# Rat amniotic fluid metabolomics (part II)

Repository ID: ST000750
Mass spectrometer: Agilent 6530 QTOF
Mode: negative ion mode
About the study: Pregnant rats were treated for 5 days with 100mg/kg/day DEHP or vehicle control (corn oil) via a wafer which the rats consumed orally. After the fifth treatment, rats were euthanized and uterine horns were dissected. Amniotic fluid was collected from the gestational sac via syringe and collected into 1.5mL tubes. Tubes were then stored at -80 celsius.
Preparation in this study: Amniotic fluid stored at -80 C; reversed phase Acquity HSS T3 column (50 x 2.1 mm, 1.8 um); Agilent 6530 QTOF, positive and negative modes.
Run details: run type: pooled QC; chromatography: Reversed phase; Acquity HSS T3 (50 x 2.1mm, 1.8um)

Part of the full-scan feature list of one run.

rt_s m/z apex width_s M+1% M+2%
1397 972.508 1.7e3 6 - -
1397 503.410 9.8e3 14 38 -
1397 623.428 2.5e3 3 - -
1397 624.427 1.6e3 6 - -
1397 527.410 1.6e3 22 - -
1398 435.348 5.2e3 3 33 -
1398 323.295 5.2e3 3 25 -
1398 858.543 3.4e3 11 62 -
1398 391.288 2.3e3 44 30 -
1398 248.964 2.1e3 23 - -
1398 634.438 1.7e3 4 - -
1399 173.926 5.6e3 7 - -
1399 163.898 4.5e3 6 - -
1399 165.895 1.6e3 7 - -
1400 845.573 8.8e3 10 - -
1400 129.936 5.4e3 7 - -
1400 912.561 3.0e3 6 - -
1400 910.544 4.7e3 12 - -
1400 707.487 2.6e3 3 - -
1400 936.557 2.1e3 9 52 -
1400 425.399 2.1e3 4 - -
1400 589.450 1.7e3 9 - -
1401 802.559 2.1e3 4 54 -
1401 785.508 2.0e3 3 45 -
1401 597.479 1.8e3 3 - -
1401 878.585 5.2e3 3 50 19
1401 433.337 2.0e3 2 - -
1402 832.542 4.4e3 4 - -
1402 493.386 3.2e3 4 31 -
1402 625.471 1.6e3 5 43 -
1402 297.279 8.0e3 3 23 -
1402 335.295 5.6e3 3 25 -
1402 763.547 3.4e3 3 43 22
1402 835.537 2.6e3 12 - -
1402 615.444 1.9e3 4 31 -
1402 565.446 1.9e3 8 - -
1403 762.509 4.4e3 5 - -
1403 579.497 3.6e3 19 45 -
1403 912.555 3.0e3 10 55 -
1403 385.310 2.3e3 3 - -
